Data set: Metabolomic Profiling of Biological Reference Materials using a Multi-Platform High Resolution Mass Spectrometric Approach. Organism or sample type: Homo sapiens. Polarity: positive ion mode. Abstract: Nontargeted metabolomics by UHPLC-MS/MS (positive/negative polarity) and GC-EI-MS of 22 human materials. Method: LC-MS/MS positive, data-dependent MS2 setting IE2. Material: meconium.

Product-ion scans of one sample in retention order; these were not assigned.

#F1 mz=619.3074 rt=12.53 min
122.0269 790
148.0040 37
148.0426 191
227.9988 75
321.2568 64
339.2675 208
356.2937 65
357.2777 89
382.3095 999
400.3203 361
462.2668 183
503.2622 56
521.2712 76
521.3411 57
539.2818 80
539.3537 36
583.2866 65
601.2900 32

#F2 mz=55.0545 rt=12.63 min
53.0025 153
53.0389 359
55.0545 999

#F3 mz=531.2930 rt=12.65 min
81.0698 306
93.0698 210
95.0853 314
107.0855 261
109.0646 234
109.1010 289
121.1010 233
123.0803 256
133.1011 228
135.1169 218
137.0960 287
145.1012 217
149.0960 213
161.1323 219
165.0905 247
203.0814 219
255.2103 298
415.3111 202
467.2775 198
495.2744 399
513.2821 500
531.2853 999

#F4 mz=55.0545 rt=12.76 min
52.3639 11
53.0025 165
53.0389 355
55.0545 999

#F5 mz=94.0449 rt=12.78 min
53.0389 71
71.0291 999
80.0343 452
92.0522 55
92.0576 51

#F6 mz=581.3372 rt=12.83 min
95.0856 35
114.0549 99
126.0218 49
134.0448 125
191.0658 155
283.0641 33
293.2254 70
295.2062 34
295.2427 65
319.2413 179
337.2518 487
355.2646 35
366.2783 112
394.2733 999
412.2836 374
430.2964 33
465.2880 46
483.3426 33
527.3123 228
545.3246 98
563.3380 36
563.4158 44

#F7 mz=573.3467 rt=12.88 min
71.0491 507
81.0698 522
95.0853 875
99.0804 483
107.0853 654
109.1010 999
115.0755 790
121.1008 842
123.1166 418
125.0958 370
127.1117 481
133.1008 491
135.1166 662
147.1163 499
165.0907 521
189.1635 573
191.1788 689
203.1791 575
245.0477 458
285.0781 507
519.3243 429
555.2913 533

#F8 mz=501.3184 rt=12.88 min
95.0489 568
95.0855 550
107.0853 720
109.1012 999
119.0854 545
121.1012 774
123.0802 634
125.0960 446
127.1115 504
133.1014 611
135.0801 509
135.1167 498
137.0957 627
145.1011 538
147.1168 650
149.0959 703
159.1165 536
165.0905 477
185.1326 580
327.2314 477
465.3005 824
483.3076 692

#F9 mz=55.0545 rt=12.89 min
51.0233 20
53.0025 182
53.0389 345
55.0545 999

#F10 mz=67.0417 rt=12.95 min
53.0024 189
65.0387 999

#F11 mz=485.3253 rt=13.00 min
81.0698 669
95.0853 637
107.0853 575
109.1010 724
119.0853 483
121.1010 518
123.0797 378
127.1109 371
133.1009 509
135.1161 385
137.0959 538
145.1005 461
147.1168 518
149.0954 413
159.1164 496
165.0899 396
173.1322 650
201.1622 371
205.1205 371
449.2995 655
467.2588 400
467.3102 999

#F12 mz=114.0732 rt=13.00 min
68.0496 41
71.0290 112
72.0808 109
72.9370 405
73.0468 236
80.0342 59
90.9475 264
91.0572 999
108.9582 84

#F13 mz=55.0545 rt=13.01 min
51.0233 16
53.0025 189
53.0389 354
55.0545 999

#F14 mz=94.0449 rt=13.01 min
53.0389 77
62.0238 38
71.0291 999
80.0343 574
92.0525 101
92.0577 56
92.0794 32

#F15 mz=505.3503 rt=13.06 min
81.0698 479
95.0855 657
107.0854 617
109.1010 971
121.1009 733
125.0957 509
127.0388 425
127.1117 438
133.1008 640
135.1166 486
137.0957 574
145.1010 430
147.1166 445
148.0035 582
161.1322 444
173.1322 401
184.0732 450
297.2202 999
315.2316 796
451.3227 446
469.3343 616
487.2599 718

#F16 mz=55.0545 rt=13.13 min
53.0025 173
53.0389 401
55.0545 999

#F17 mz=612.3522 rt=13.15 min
64.0370 47
109.1009 43
126.0549 34
132.0112 43
165.0907 48
168.1017 43
203.1073 40
204.0861 71
282.0790 34
293.1864 41
294.1888 45
414.3006 42
558.3229 199
576.3346 999
594.3423 136
612.3436 92

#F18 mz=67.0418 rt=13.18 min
50.5678 88
51.2628 89
53.0025 259
65.0387 999

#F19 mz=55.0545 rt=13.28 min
53.0026 175
53.0389 350
55.0545 999

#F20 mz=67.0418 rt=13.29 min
51.8321 92
53.0024 265
65.0387 999

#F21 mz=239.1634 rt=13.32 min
67.0543 241
69.0698 280
71.0491 370
81.0698 332
83.0491 188
85.0646 198
93.0697 182
95.0854 597
97.0647 173
107.0853 195
109.1013 500
119.0853 538
123.0802 178
133.1013 258
137.0963 381
151.0751 171
161.1322 218
175.1477 387
185.1318 244
203.1431 484
221.1530 838
239.1621 999

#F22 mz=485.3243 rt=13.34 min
81.0699 706
93.0697 459
95.0852 999
107.0854 923
109.1011 992
119.0852 708
121.1010 868
123.0802 553
123.1165 564
133.1011 659
135.1167 662
139.0751 456
147.1167 750
149.0955 679
159.1171 755
161.1323 453
175.1480 491
184.0729 933
205.1220 456
449.3087 749
467.2715 577
467.3262 888

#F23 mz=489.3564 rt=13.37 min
81.0698 745
95.0852 724
107.0855 716
109.1011 816
119.0854 464
121.1010 762
123.1164 536
125.0957 714
127.1116 680
133.1007 482
135.1169 502
137.0959 589
143.1066 510
145.1012 492
147.1166 525
148.0036 639
155.0101 492
155.1065 440
165.0912 528
175.1480 511
184.0735 999
471.3451 461

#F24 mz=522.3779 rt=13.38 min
54.0290 52
148.0035 499
184.0730 37
361.2490 40
486.2637 999
486.3543 150
504.2747 266
504.3666 384
522.3763 128

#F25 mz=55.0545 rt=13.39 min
50.5924 21
51.0233 22
52.3316 19
53.0025 171
53.0138 25
53.0389 420
55.0545 999

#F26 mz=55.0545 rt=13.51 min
52.9113 14
53.0025 161
53.0389 363
55.0545 999

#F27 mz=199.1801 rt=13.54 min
74.0963 999
100.0755 317
199.1839 738

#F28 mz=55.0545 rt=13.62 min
53.0025 170
53.0389 282
55.0545 999

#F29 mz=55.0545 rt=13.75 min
51.0232 17
52.7572 16
53.0025 157
53.0389 374
53.5161 13
55.0545 999

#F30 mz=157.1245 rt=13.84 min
74.9374 178
77.0418 66
78.0411 33
92.9479 160
93.0367 42
105.0729 491
106.0722 319
106.0767 271
115.9639 999
129.0695 32
133.1039 102
133.9744 559
134.1072 275
142.0778 87
157.1219 31

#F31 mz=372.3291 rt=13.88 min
132.0110 35
184.0730 131
268.2628 251
269.2661 999
312.1984 52

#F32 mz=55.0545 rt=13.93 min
51.0232 19
53.0025 191
53.0389 377
55.0545 999

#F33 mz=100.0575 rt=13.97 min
59.0313 161
61.0106 129
62.9898 72
75.0260 147
77.0416 999
79.0209 214
81.0002 78
93.0365 399
95.0158 60
96.9950 39
100.0575 192

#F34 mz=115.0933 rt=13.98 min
59.0314 50
62.9898 131
72.9371 50
73.9376 32
74.0964 47
75.0261 57
77.0416 999
79.0208 58
81.0002 165
91.9479 32
93.0365 332
95.0523 37
96.9952 56
105.0729 325
109.0316 30

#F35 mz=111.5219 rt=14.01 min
57.9349 39
70.9418 54
79.9962 30
88.0041 886
88.9521 55
89.0018 739
97.0094 999
98.0071 822
106.0147 113
107.0122 86
109.0275 68

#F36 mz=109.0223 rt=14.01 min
67.0543 130
70.9417 32
71.9401 49
74.9975 147
77.0008 72
81.0696 41
84.0028 75
86.0062 999
95.0116 211
98.0133 42
107.0299 34

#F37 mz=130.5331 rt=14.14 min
77.9984 55
87.0039 999
96.0092 228
113.9635 250

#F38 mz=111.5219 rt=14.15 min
57.9350 48
70.0652 43
70.9418 40
71.0603 30
78.9988 43
88.0041 951
89.0018 767
97.0094 999
98.0071 897
106.0147 132
107.0124 135
109.0275 51

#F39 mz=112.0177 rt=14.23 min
79.9964 31
88.0041 51
89.0018 845
97.0094 67
98.0071 999
107.0123 129
110.0253 59

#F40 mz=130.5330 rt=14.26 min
77.9985 61
87.0039 999
96.0092 232
113.9636 215

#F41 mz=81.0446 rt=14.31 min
53.0388 158
54.0341 492
79.0542 999
81.0450 493

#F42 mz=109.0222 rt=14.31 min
67.0544 79
74.9975 68
77.0010 54
84.0027 37
86.0063 999
88.9523 38
95.0116 210

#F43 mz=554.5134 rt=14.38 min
57.0702 57
60.0446 691
69.0700 64
72.0443 61
83.0854 69
84.0444 101
90.0547 56
95.0854 54
102.0548 211
109.1013 72
123.1167 44
184.0732 303
238.2507 51
242.2475 171
251.2363 69
262.2534 100
280.2630 847
298.2734 865
316.2841 400
340.2842 105
536.5046 301
554.5179 999

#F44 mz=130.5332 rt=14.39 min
77.9985 49
87.0039 999
96.0092 248
108.0274 35
113.9636 242

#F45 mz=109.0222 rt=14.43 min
67.0543 68
74.9977 38
77.0008 52
82.0652 40
86.0062 999
95.0116 207
107.0301 31

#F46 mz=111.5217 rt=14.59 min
57.9350 41
70.0652 36
88.0041 873
89.0018 719
97.0094 999
98.0071 811
106.0148 101
107.0124 100
109.0275 51

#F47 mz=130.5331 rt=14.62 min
77.9984 49
87.0039 999
96.0092 221
113.9636 209

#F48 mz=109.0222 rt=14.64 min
67.0543 67
70.9418 30
74.9975 74
77.0011 36
81.0700 35
86.0062 999
88.9522 33
95.0115 273

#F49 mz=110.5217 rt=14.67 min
77.9983 39
87.0039 817
88.0041 703
96.0092 256
97.0094 999
106.0147 142

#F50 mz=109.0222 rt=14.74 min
65.9922 33
67.0543 69
70.9420 34
74.9975 73
77.0011 50
86.0063 999
88.9523 35
95.0116 269
98.0135 33
107.0300 57

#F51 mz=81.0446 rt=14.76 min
53.0388 64
54.0341 999
79.0542 151
81.0448 533

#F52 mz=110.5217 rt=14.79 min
77.9985 34
87.0039 908
88.0041 704
96.0092 235
97.0094 999
106.0148 145

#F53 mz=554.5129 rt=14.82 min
60.0446 763
72.0445 77
84.0441 101
85.1014 43
95.0853 108
102.0549 165
184.0735 167
222.8787 48
238.2516 50
239.2379 60
242.2476 126
250.2545 77
251.2359 76
262.2518 122
263.2353 49
270.2421 50
280.2632 770
298.2729 832
316.2839 298
340.2847 71
536.5023 253
554.5169 999

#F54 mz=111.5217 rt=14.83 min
57.9350 41
78.9984 33
88.0041 875
89.0018 665
97.0094 999
98.0071 821
106.0147 110
107.0124 93
109.0276 45

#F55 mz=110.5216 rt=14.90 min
72.9371 31
87.0039 878
88.0041 684
96.0092 229
97.0094 999
106.0147 128

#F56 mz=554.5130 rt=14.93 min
57.0701 68
60.0446 675
81.0699 66
84.0443 133
90.0548 49
92.0783 50
95.0855 81
102.0549 151
109.1012 63
184.0732 154
238.2529 81
242.2470 150
250.2521 53
251.2380 89
252.2330 50
262.2528 135
280.2629 835
298.2736 815
316.2836 334
340.2840 60
536.4996 192
554.5174 999

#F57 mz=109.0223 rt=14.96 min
74.9977 45
77.0010 52
84.0029 32
86.0063 999
95.0116 236
107.0297 39

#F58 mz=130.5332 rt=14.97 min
77.9986 53
87.0040 999
96.0092 209
108.0275 31
113.9636 228

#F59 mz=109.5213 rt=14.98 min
77.9984 35
86.0062 36
87.0039 999
96.0092 284

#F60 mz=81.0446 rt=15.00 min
53.0390 49
54.0341 999
79.0542 167
81.0449 504
